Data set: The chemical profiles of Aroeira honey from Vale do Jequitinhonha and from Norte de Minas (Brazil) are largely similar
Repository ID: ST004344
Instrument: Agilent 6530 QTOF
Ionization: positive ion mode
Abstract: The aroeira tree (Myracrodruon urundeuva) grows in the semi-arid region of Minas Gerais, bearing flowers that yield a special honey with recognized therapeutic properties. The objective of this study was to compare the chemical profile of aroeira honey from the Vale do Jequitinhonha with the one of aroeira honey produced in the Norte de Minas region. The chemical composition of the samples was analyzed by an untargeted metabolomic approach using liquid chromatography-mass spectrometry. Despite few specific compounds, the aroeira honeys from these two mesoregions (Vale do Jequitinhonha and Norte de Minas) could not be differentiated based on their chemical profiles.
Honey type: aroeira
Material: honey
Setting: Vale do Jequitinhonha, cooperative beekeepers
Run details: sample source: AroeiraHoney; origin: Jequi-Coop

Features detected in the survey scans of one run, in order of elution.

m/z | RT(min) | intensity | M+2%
125.047 | 2.71 | 2.1e3 | -
219.020 | 2.71 | 2.1e3 | -
901.211 | 2.71 | 1.9e3 | -
146.118 | 2.71 | 1.9e3 | -
171.022 | 2.71 | 1.5e3 | -
255.072 | 2.71 | 1.5e3 | -
369.079 | 2.71 | 1.5e3 | -
548.148 | 2.71 | 1.5e3 | -
361.079 | 2.71 | 1.3e3 | -
622.170 | 2.71 | 1.3e3 | -
444.630 | 2.71 | 1.1e3 | -
688.219 | 2.71 | 9.8e2 | -
116.047 | 2.72 | 3.5e3 | -
146.023 | 2.72 | 3.2e3 | -
152.986 | 2.72 | 2.8e3 | -
337.022 | 2.72 | 2.6e3 | -
277.051 | 2.72 | 2.5e3 | -
641.098 | 2.72 | 2.4e3 | -
245.051 | 2.72 | 2.4e3 | -
199.020 | 2.72 | 2.2e3 | -
289.000 | 2.72 | 2.1e3 | -
291.039 | 2.72 | 2.0e3 | -
739.160 | 2.72 | 1.9e3 | -
243.017 | 2.72 | 1.6e3 | -
152.023 | 2.72 | 1.5e3 | -
279.004 | 2.72 | 1.5e3 | -
156.022 | 2.72 | 1.2e3 | -
1085.258 | 2.72 | 1.2e3 | -
110.012 | 2.72 | 1.1e3 | -
265.077 | 2.72 | 1.0e3 | -
146.056 | 2.72 | 1.0e3 | -
126.948 | 2.72 | 3.7e3 | -
354.105 | 2.72 | 2.4e3 | -
1047.291 | 2.72 | 2.3e3 | -
301.050 | 2.72 | 1.9e3 | -
183.049 | 2.72 | 1.8e3 | -
423.080 | 2.72 | 1.4e3 | -
625.121 | 2.72 | 1.2e3 | -
445.117 | 2.72 | 1.2e3 | -
325.071 | 2.72 | 1.0e3 | -
174.969 | 2.73 | 3.7e3 | -
307.012 | 2.73 | 2.6e3 | -
124.992 | 2.73 | 2.2e3 | -
229.029 | 2.73 | 1.9e3 | -
173.029 | 2.73 | 1.8e3 | -
387.040 | 2.73 | 1.8e3 | -
383.077 | 2.73 | 1.7e3 | -
207.029 | 2.73 | 1.6e3 | -
495.020 | 2.73 | 1.6e3 | -
273.029 | 2.73 | 1.3e3 | -
463.065 | 2.73 | 1.2e3 | -
759.159 | 2.73 | 1.1e3 | -
280.092 | 2.73 | 1.1e3 | -
142.996 | 2.73 | 1.1e3 | -
921.215 | 2.73 | 1.1e3 | -
247.080 | 2.73 | 1.0e3 | -
123.045 | 2.73 | 1.0e3 | -
215.113 | 2.73 | 9.5e2 | -
1145.268 | 2.73 | 9.2e2 | -
187.018 | 2.74 | 3.5e3 | -
198.969 | 2.74 | 3.1e3 | -
261.030 | 2.74 | 2.8e3 | -
331.060 | 2.74 | 2.6e3 | -
581.096 | 2.74 | 1.9e3 | -
140.987 | 2.74 | 1.8e3 | -
657.074 | 2.74 | 1.8e3 | -
205.030 | 2.74 | 1.7e3 | -
451.030 | 2.74 | 1.6e3 | -
137.018 | 2.74 | 1.3e3 | -
307.104 | 2.74 | 1.1e3 | -
379.082 | 2.74 | 1.0e3 | -
386.097 | 2.74 | 9.9e2 | -
266.995 | 2.74 | 9.3e2 | -
433.019 | 2.75 | 2.4e3 | -
369.029 | 2.75 | 2.0e3 | -
241.030 | 2.75 | 2.0e3 | -
295.011 | 2.75 | 1.7e3 | -
1089.283 | 2.75 | 1.2e3 | -
282.074 | 2.75 | 1.1e3 | -
132.102 | 2.75 | 1.1e3 | -
441.181 | 2.75 | 1.1e3 | -
113.024 | 2.75 | 9.5e2 | -
227.041 | 2.75 | 9.5e2 | -
249.039 | 2.76 | 1.8e3 | -
182.535 | 2.76 | 1.4e3 | -
1083.268 | 2.76 | 1.4e3 | -
275.064 | 2.76 | 1.4e3 | -
211.019 | 2.76 | 1.3e3 | -
284.997 | 2.76 | 1.1e3 | -
218.981 | 2.76 | 1.0e3 | -
114.948 | 2.77 | 3.4e3 | -
289.052 | 2.77 | 2.1e3 | -
321.050 | 2.77 | 2.1e3 | -
182.997 | 2.77 | 3.5e3 | -
234.990 | 2.77 | 2.5e3 | -
307.061 | 2.77 | 2.2e3 | -
589.128 | 2.77 | 1.9e3 | -
138.967 | 2.77 | 9.2e2 | -
597.109 | 2.78 | 2.0e3 | -
112.076 | 2.78 | 1.7e3 | -
296.076 | 2.79 | 3.6e3 | -
143.019 | 2.79 | 3.4e3 | -
167.022 | 2.79 | 1.8e3 | -
128.987 | 2.79 | 1.7e3 | -
101.007 | 2.79 | 1.7e3 | -
272.965 | 2.79 | 1.6e3 | -
595.073 | 2.79 | 1.3e3 | -
295.060 | 2.79 | 1.2e3 | -
292.140 | 2.80 | 4.0e3 | -
309.048 | 2.80 | 1.7e3 | -
264.999 | 2.80 | 1.5e3 | -
427.074 | 2.80 | 1.4e3 | -
415.102 | 2.80 | 1.4e3 | -
417.048 | 2.80 | 1.4e3 | -
231.019 | 2.80 | 1.2e3 | -
259.090 | 2.80 | 1.1e3 | -
348.130 | 2.80 | 1.0e3 | -
324.131 | 2.80 | 9.7e2 | -
310.142 | 2.80 | 9.6e2 | -
309.010 | 2.80 | 9.2e2 | -
112.051 | 2.81 | 3.4e3 | -
161.029 | 2.81 | 2.2e3 | -
114.997 | 2.81 | 1.9e3 | -
585.114 | 2.81 | 1.9e3 | -
273.106 | 2.81 | 1.5e3 | -
309.053 | 2.81 | 1.4e3 | -
158.082 | 2.81 | 1.3e3 | -
301.054 | 2.81 | 1.2e3 | -
142.088 | 2.81 | 1.1e3 | -
144.068 | 2.81 | 1.0e3 | -
270.967 | 2.82 | 3.7e3 | -
286.092 | 2.82 | 2.9e3 | -
145.009 | 2.82 | 2.9e3 | -
110.048 | 2.82 | 2.8e3 | -
215.049 | 2.82 | 2.6e3 | -
234.148 | 2.82 | 1.8e3 | -
441.177 | 2.82 | 1.7e3 | -
337.167 | 2.82 | 1.4e3 | -
287.071 | 2.82 | 1.2e3 | -
577.149 | 2.82 | 9.8e2 | -
190.107 | 2.83 | 2.8e3 | -
397.092 | 2.83 | 1.7e3 | -
252.955 | 2.83 | 1.6e3 | -
131.017 | 2.83 | 1.6e3 | -
161.062 | 2.83 | 1.3e3 | -
140.962 | 2.83 | 1.3e3 | -
325.021 | 2.83 | 1.1e3 | -
157.049 | 2.83 | 9.2e2 | -
189.010 | 2.83 | 2.8e3 | -
390.137 | 2.83 | 1.9e3 | -
277.049 | 2.83 | 1.9e3 | -
479.046 | 2.83 | 1.9e3 | -
273.070 | 2.83 | 1.7e3 | -
159.024 | 2.83 | 1.6e3 | -
175.017 | 2.83 | 1.3e3 | -
393.100 | 2.83 | 1.1e3 | -
527.064 | 2.83 | 1.1e3 | -
508.164 | 2.84 | 3.8e3 | -
305.081 | 2.84 | 2.4e3 | -
125.021 | 2.84 | 2.0e3 | -
319.149 | 2.84 | 1.8e3 | -
465.069 | 2.84 | 1.3e3 | -
234.097 | 2.84 | 1.3e3 | -
230.103 | 2.84 | 1.3e3 | -
142.992 | 2.84 | 1.2e3 | -
149.059 | 2.84 | 1.1e3 | -
196.953 | 2.84 | 1.0e3 | -
379.034 | 2.84 | 9.8e2 | -
319.100 | 2.85 | 3.0e3 | -
289.003 | 2.85 | 1.5e3 | -
133.050 | 2.85 | 1.2e3 | -
137.019 | 2.85 | 1.1e3 | -
185.004 | 2.85 | 9.2e2 | -
332.968 | 2.86 | 2.2e3 | -
126.969 | 2.86 | 1.4e3 | -
350.113 | 2.86 | 1.3e3 | -
215.019 | 2.86 | 1.3e3 | -
168.959 | 2.86 | 1.2e3 | -
283.037 | 2.86 | 1.2e3 | -
275.994 | 2.86 | 1.1e3 | -
136.991 | 2.86 | 1.0e3 | -
411.094 | 2.86 | 9.6e2 | -
325.109 | 2.86 | 9.2e2 | -
156.959 | 2.87 | 1.6e3 | -
152.903 | 2.87 | 1.4e3 | -
274.091 | 2.87 | 1.2e3 | -
271.084 | 2.87 | 1.2e3 | -
325.069 | 2.87 | 9.2e2 | -
422.166 | 2.88 | 2.1e3 | -
109.046 | 2.88 | 1.7e3 | -
128.951 | 2.88 | 1.4e3 | -
317.086 | 2.88 | 1.4e3 | -
557.151 | 2.88 | 1.2e3 | -
335.134 | 2.88 | 1.1e3 | -
289.000 | 2.88 | 1.1e3 | -
142.087 | 2.88 | 1.0e3 | -
319.064 | 2.88 | 3.1e3 | -
124.040 | 2.88 | 3.0e3 | -
212.924 | 2.88 | 1.6e3 | -
673.215 | 2.88 | 1.5e3 | -
